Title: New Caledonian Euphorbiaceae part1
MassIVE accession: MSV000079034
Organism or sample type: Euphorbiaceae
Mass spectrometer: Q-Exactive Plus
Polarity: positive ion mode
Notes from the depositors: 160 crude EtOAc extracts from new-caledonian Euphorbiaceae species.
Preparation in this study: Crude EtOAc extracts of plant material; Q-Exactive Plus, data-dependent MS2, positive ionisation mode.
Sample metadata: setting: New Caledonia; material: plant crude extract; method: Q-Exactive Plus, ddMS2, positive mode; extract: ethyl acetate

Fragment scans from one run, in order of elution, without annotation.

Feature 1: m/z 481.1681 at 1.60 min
132.9030 2
156.8956 2
198.2476 2
481.1679 100

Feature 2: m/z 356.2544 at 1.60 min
85.0652 8
96.0811 5
113.0598 7
114.0915 100
115.0948 4
131.1179 11
190.1225 4
208.1330 17
227.1751 12
244.2021 4

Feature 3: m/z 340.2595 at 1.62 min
96.0811 39
113.1074 19
114.0915 63
209.1360 7
209.1647 100
226.1908 15
227.1750 39
322.2487 86
323.2518 7
340.2585 49

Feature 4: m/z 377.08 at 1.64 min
54.0457 5
137.0590 6
182.0547 5
193.8373 5
199.0215 100
201.0520 30
377.0847 85

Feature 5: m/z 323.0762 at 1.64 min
119.0492 5
147.0440 100
148.0477 6
161.0231 5
161.0596 10
187.0387 5
189.0545 30
199.0389 7
217.0494 23

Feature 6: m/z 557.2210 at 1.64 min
169.0470 4
245.1158 12
317.0847 7
333.0789 55
335.0942 25
361.1103 3
425.1765 10
459.1844 9
529.2260 12
557.2202 100

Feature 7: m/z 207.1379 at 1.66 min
64.0536 47
95.0858 100
107.0856 35
119.0859 38
123.0804 69
149.0960 86
161.1325 37
184.9691 61
189.1269 39
207.1380 62

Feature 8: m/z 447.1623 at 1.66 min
205.0471 57
250.0557 5
250.0809 100
251.0856 6
447.1620 24

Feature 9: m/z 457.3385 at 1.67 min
96.0810 11
114.0915 100
131.1177 16
227.1751 41
228.1591 20
244.2015 19
327.2266 10
340.2579 14
439.3275 16
440.3143 10

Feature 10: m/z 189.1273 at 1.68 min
69.0340 18
105.0700 22
119.0855 39
143.0855 14
147.0805 23
147.1165 35
156.0932 16
161.1323 31
171.1166 42
189.1272 100

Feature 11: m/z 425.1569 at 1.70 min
83.0387 25
119.0144 27
130.8760 29
166.0530 25
209.2528 24
245.1146 100

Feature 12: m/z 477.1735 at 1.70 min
89.0600 4
189.0519 100
190.0589 17
205.0468 49
250.0807 9
429.1528 13
444.1729 9

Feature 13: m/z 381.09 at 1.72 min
274.0465 8
302.0418 100
303.0452 13

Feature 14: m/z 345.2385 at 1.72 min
96.0812 7
114.0915 100
132.1019 15
227.1749 9
228.1592 59
229.1620 6
245.1857 17
327.2276 21

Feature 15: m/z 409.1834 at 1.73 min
82.0770 2
85.0538 2
114.0607 2
168.8134 2
409.1827 100

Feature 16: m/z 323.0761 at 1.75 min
114.0915 15
133.0648 7
147.0439 100
161.0231 14
161.0595 22
187.0385 11
189.0544 70
194.1174 15
199.0388 19
217.0494 43

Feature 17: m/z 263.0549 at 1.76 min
55.0185 16
107.0493 62
133.0284 20
133.0647 63
135.0441 13
161.0232 21
161.0595 100
171.0440 18
189.0544 83
199.0387 28

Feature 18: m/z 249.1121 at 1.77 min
129.0699 20
131.0854 31
157.0646 17
159.0804 75
161.0960 22
187.0752 54
189.0908 28
204.0778 31
231.1013 22
249.1118 100

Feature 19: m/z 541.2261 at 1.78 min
204.1224 2
316.9007 2
335.0941 24
388.4029 2
409.1833 7
541.2249 100

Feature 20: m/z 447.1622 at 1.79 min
205.0471 100
206.0510 6
250.0810 22
447.1612 11

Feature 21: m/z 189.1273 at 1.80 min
105.0701 17
119.0857 25
133.1009 12
147.0804 37
147.1168 15
161.0962 13
161.1322 17
171.1166 22
174.1038 18
189.1273 100

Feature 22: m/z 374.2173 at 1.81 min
57.0302 45
61.0159 38
155.0687 41
200.2412 43
205.0487 60
225.8856 100
355.1724 48

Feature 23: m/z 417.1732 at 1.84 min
63.7240 16
63.7277 64
83.7233 3
96.6051 3
96.7663 8
103.3366 4
140.7648 3
219.0287 4
285.1312 4
417.1727 100

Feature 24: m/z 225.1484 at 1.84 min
71.0496 17
99.0443 100
107.0857 28
109.0649 13
123.0805 11
123.1169 12
149.0960 10
165.0064 14
167.1063 13
183.1378 20

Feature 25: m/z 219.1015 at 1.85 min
129.0698 13
131.0854 26
141.0698 15
157.0647 17
159.0803 28
169.0645 14
174.0674 44
189.0908 100
201.0908 39
219.1014 42

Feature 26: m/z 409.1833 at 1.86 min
63.8859 4
63.8897 12
106.0772 1
137.9580 1
215.8409 1
285.0948 1
375.0122 1
380.2527 2
409.1835 100

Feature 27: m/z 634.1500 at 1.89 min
71.0498 5
85.0292 5
185.0419 12
324.0240 48
325.0310 33
326.0333 6
331.0999 100
332.1034 21
487.0846 12
634.1448 14

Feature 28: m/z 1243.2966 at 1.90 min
324.0253 8
325.0318 16
331.1003 87
332.1045 6
361.0403 5
487.0828 10
599.0402 5
633.1438 100
634.1462 19

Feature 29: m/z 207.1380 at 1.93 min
81.0704 47
85.0289 47
107.0858 91
123.0806 53
123.1170 49
147.1168 52
149.0961 72
151.0753 63
165.1274 44
207.1379 100

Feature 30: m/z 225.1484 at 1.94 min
71.0497 19
99.0444 100
107.0858 31
109.0650 16
121.1013 14
123.0805 17
123.1169 17
149.0960 12
167.1066 16
183.1379 25

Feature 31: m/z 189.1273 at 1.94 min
105.0702 16
119.0857 23
131.0855 26
145.1011 17
147.0803 15
147.1168 65
156.0933 21
171.1167 41
174.1036 15
189.1273 100

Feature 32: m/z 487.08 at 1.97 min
93.9437 4
185.0416 34
324.0236 100
325.0295 32
333.0775 8
335.0950 56
355.1744 35
361.0424 19
487.0841 19

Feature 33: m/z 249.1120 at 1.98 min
129.0701 23
131.0855 35
159.0803 73
161.0959 26
171.0799 15
187.0753 58
189.0909 29
204.0780 35
231.1015 21
249.1119 100

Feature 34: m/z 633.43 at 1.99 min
185.0422 1
324.0229 5
325.0309 4
331.0996 11
487.0883 1
633.4308 100

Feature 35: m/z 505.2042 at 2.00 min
63.9253 18
205.0470 100
206.0509 7
293.0995 16
307.1147 13
505.2086 19

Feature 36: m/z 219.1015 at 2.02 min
131.0854 22
141.0697 15
157.0648 18
159.0802 27
169.0649 14
174.0674 45
186.0673 14
189.0908 100
201.0906 40
219.1016 47

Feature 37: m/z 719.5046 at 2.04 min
63.8877 16
63.8915 8
368.1145 1
523.0157 2
595.1943 2
719.5036 100

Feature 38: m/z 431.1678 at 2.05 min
189.0518 10
203.0676 5
204.0754 100
205.0475 11
205.0796 6
431.1661 52

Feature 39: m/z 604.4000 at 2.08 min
71.0498 2
85.0292 1
114.0914 3
228.1588 1
315.0497 13
316.0565 1
471.3552 1
584.4398 3
585.4337 1
604.4045 100

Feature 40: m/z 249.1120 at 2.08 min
129.0699 22
131.0856 30
159.0804 73
161.0960 26
171.0802 18
187.0753 54
189.0910 31
204.0780 32
231.1015 24
249.1120 100

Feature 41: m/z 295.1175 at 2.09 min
95.0495 23
123.0442 100
137.0596 29
157.1012 18
165.0909 24
175.1117 25
185.0960 26
187.1116 16
203.1066 22
231.1015 18

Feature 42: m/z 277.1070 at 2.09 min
95.0495 41
123.0442 39
133.0648 64
151.0389 100
157.1011 39
185.0960 49
187.1117 73
203.1066 47
231.1015 50
277.1070 94

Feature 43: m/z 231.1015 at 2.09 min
142.0777 10
145.0647 37
157.1011 28
175.1117 16
185.0961 100
186.0998 13
187.1116 26
203.1066 21
213.0909 19
231.1015 51

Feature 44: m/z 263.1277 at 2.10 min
111.0807 39
151.0389 52
157.1011 35
161.0961 25
185.0960 43
187.1116 29
203.1066 30
217.1221 24
231.1015 44
263.1277 100

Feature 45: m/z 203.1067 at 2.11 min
105.0702 27
119.0856 24
133.1012 23
142.0778 29
147.1169 25
157.1012 72
161.0962 25
175.1117 62
185.0961 72
203.1066 100

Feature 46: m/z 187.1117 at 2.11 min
117.0701 5
131.0855 11
144.0936 5
145.0649 8
158.0726 11
159.0805 21
159.1168 17
169.1010 5
172.0882 26
187.1117 100

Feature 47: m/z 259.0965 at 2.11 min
157.1011 48
159.1168 25
173.0598 28
185.0960 92
187.1118 27
203.1066 32
213.0909 100
231.1014 48
241.0858 49
259.0965 88

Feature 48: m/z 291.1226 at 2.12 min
123.0442 38
123.0806 33
157.1012 65
159.0805 35
175.1117 38
185.0961 100
203.1066 65
213.0911 69
217.1221 37
231.1012 56

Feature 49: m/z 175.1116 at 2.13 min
91.0548 10
105.0703 40
119.0858 41
129.0700 13
142.0778 15
147.0805 16
147.1169 37
157.1014 17
160.0884 15
175.1118 100

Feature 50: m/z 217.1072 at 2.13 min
55.0550 10
83.0497 18
89.0602 9
101.0601 15
111.0444 68
127.0755 7
155.0703 100
156.0737 7
173.0810 43
217.1069 19

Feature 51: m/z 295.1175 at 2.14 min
95.0495 26
123.0442 100
137.0597 39
145.0647 20
157.1012 20
165.0910 20
175.1120 28
185.0962 25
203.1067 25
231.1017 20

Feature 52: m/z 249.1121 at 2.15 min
135.0441 45
159.0805 46
161.0963 36
175.1118 46
185.0960 49
187.0754 29
189.0910 32
203.1068 57
231.1016 43
249.1121 100

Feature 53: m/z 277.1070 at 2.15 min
95.0495 41
133.0648 59
151.0389 100
157.1010 39
175.1118 43
185.0961 53
187.1117 78
203.1065 44
231.1015 46
277.1070 96

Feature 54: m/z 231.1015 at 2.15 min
145.0647 35
157.1011 31
173.0598 11
175.1116 16
185.0960 100
186.0999 15
187.1116 25
203.1066 18
213.0908 20
231.1015 52

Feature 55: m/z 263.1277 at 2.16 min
111.0808 39
151.0390 58
157.1013 44
161.0961 31
185.0962 47
187.1118 31
203.1067 34
217.1223 27
231.1016 41
263.1277 100

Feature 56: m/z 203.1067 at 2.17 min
105.0702 25
119.0857 22
133.1012 20
142.0777 28
147.1168 25
157.1011 69
161.0960 27
175.1118 60
185.0961 63
203.1066 100

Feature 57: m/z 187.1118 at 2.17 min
55.9351 9
105.9350 7
131.0855 11
145.0648 10
158.0727 10
159.0805 21
159.1169 18
169.1010 6
172.0882 28
187.1117 100

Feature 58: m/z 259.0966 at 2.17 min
157.1012 50
171.0805 27
173.0597 28
185.0961 100
187.1118 33
203.1063 32
213.0910 90
231.1018 43
241.0859 55
259.0964 91

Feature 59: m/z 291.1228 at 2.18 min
95.0496 38
123.0439 37
123.0807 38
157.1011 56
175.1115 34
185.0962 100
203.1065 62
213.0910 71
231.1009 39
245.1171 33

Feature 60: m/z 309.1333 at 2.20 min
157.1010 12
159.0802 10
161.0957 10
175.1118 12
177.0910 14
179.1066 100
185.0962 16
187.1114 11
203.1062 11
217.1223 15
